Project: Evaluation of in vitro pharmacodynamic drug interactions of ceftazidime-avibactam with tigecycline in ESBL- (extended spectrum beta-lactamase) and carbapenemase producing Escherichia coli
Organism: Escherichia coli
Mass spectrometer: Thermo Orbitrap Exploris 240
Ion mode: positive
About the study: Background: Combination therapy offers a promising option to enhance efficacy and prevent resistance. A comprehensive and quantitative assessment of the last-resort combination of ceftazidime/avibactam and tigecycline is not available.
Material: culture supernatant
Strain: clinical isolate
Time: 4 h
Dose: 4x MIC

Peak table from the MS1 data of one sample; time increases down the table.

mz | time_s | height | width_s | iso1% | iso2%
368.229 | 551 | 1.5e6 | 8 | 24 | -
565.245 | 551 | 1.0e6 | 5 | 24 | -
760.358 | 551 | 6.7e5 | 14 | 41 | -
98.060 | 551 | 6.3e5 | 8 | - | -
176.103 | 552 | 3.5e6 | 8 | 7 | -
543.263 | 552 | 1.8e6 | 5 | 23 | -
521.281 | 552 | 1.8e6 | 5 | 25 | -
299.100 | 552 | 1.1e6 | 6 | - | -
86.060 | 552 | 1.1e6 | 20 | - | -
148.060 | 552 | 9.5e5 | 6 | - | -
306.166 | 552 | 8.6e5 | 6 | - | -
243.134 | 552 | 8.5e5 | 7 | - | -
262.142 | 552 | 7.9e5 | 4 | - | -
414.198 | 552 | 7.4e5 | 6 | 33 | -
436.180 | 552 | 6.4e5 | 9 | - | -
622.328 | 552 | 5.3e5 | 6 | - | -
328.148 | 552 | 5.2e5 | 19 | - | -
428.213 | 552 | 4.9e5 | 6 | - | -
303.077 | 552 | 4.8e5 | 9 | - | -
497.221 | 552 | 4.7e5 | 8 | - | -
357.176 | 554 | 3.7e6 | 8 | 15 | -
367.158 | 554 | 3.2e6 | 9 | 18 | -
475.239 | 554 | 3.1e6 | 10 | 20 | -
287.103 | 554 | 3.0e6 | 10 | 12 | -
344.125 | 554 | 1.6e6 | 6 | - | -
345.177 | 554 | 1.6e6 | 7 | 20 | -
322.143 | 554 | 1.5e6 | 8 | 19 | -
589.366 | 555 | 3.4e6 | 11 | 28 | 5
379.158 | 555 | 1.8e6 | 9 | 18 | -
334.139 | 555 | 1.0e6 | 8 | - | -
123.078 | 555 | 8.0e5 | 12 | - | -
474.255 | 555 | 5.4e5 | 8 | 19 | -
283.129 | 556 | 2.3e6 | 4 | - | -
271.151 | 556 | 8.2e5 | 6 | - | -
502.334 | 557 | 5.6e6 | 10 | 25 | 4
403.175 | 557 | 2.3e6 | 7 | 21 | 7
230.113 | 557 | 1.6e6 | 19 | 13 | -
239.102 | 557 | 9.3e5 | 7 | 9 | -
345.188 | 557 | 6.1e5 | 8 | - | -
287.117 | 557 | 5.2e5 | 11 | - | -
388.195 | 558 | 3.4e6 | 9 | 20 | -
404.169 | 558 | 5.9e5 | 10 | 29 | -
398.239 | 558 | 5.6e5 | 18 | - | -
831.395 | 558 | 5.4e5 | 9 | 42 | -
72.081 | 559 | 4.3e6 | 11 | - | -
460.312 | 559 | 1.7e6 | 9 | 21 | -
332.181 | 560 | 1.6e6 | 7 | 14 | -
146.081 | 560 | 5.5e5 | 14 | - | -
388.151 | 561 | 5.3e6 | 13 | 16 | 5
444.318 | 561 | 2.0e6 | 10 | 30 | -
383.203 | 561 | 7.8e5 | 10 | 21 | -
404.125 | 561 | 6.9e5 | 8 | - | -
182.092 | 562 | 2.8e6 | 13 | 11 | -
199.107 | 562 | 2.5e6 | 10 | 9 | -
388.274 | 562 | 2.4e6 | 12 | - | -
318.166 | 562 | 1.1e6 | 14 | 15 | -
487.251 | 562 | 8.3e5 | 10 | 32 | -
724.372 | 562 | 8.0e5 | 9 | 40 | 20
482.235 | 562 | 7.2e5 | 7 | 20 | -
289.090 | 565 | 1.4e6 | 10 | - | -
249.098 | 565 | 1.3e6 | 8 | 10 | -
386.203 | 565 | 1.1e6 | 9 | 24 | -
685.350 | 565 | 6.3e5 | 11 | - | -
286.140 | 565 | 5.2e5 | 7 | - | -
421.175 | 565 | 5.1e5 | 14 | - | -
408.185 | 566 | 2.2e6 | 9 | 16 | -
166.053 | 567 | 5.2e6 | 9 | - | -
72.081 | 567 | 4.0e6 | 6 | - | -
150.058 | 567 | 3.1e6 | 4 | - | -
188.035 | 567 | 1.0e6 | 9 | - | -
287.148 | 567 | 8.9e5 | 7 | - | -
308.133 | 567 | 7.3e5 | 7 | - | -
167.089 | 567 | 7.0e5 | 150 | - | -
303.145 | 567 | 6.6e5 | 14 | - | -
393.249 | 568 | 3.7e6 | 10 | 22 | -
120.065 | 568 | 1.6e6 | 37 | - | -
265.129 | 568 | 1.5e6 | 10 | 13 | -
456.318 | 568 | 1.1e6 | 17 | - | -
467.261 | 568 | 8.6e5 | 8 | 19 | -
487.239 | 568 | 7.1e5 | 10 | 21 | -
198.123 | 568 | 6.5e5 | 15 | - | -
325.150 | 568 | 5.7e5 | 16 | 16 | -
174.095 | 568 | 3.1e6 | 9 | 7 | -
304.150 | 568 | 1.1e6 | 9 | 12 | -
345.176 | 569 | 2.0e6 | 7 | 17 | -
279.145 | 570 | 2.9e6 | 9 | 13 | -
431.213 | 570 | 1.3e6 | 17 | - | -
122.078 | 570 | 8.3e5 | 6 | - | -
247.129 | 571 | 4.7e6 | 6 | 12 | -
72.081 | 571 | 4.2e6 | 4 | - | -
269.111 | 571 | 1.6e6 | 6 | 11 | -
440.225 | 571 | 1.4e6 | 8 | 26 | -
183.113 | 571 | 9.3e5 | 6 | - | -
453.195 | 571 | 5.9e5 | 11 | - | -
375.169 | 571 | 5.8e5 | 7 | - | -
261.090 | 572 | 2.6e6 | 6 | 12 | -
365.105 | 573 | 9.5e5 | 7 | 15 | -
373.255 | 574 | 3.8e6 | 12 | 17 | -
475.239 | 574 | 1.6e6 | 13 | 25 | -
506.297 | 574 | 1.6e6 | 17 | 25 | -
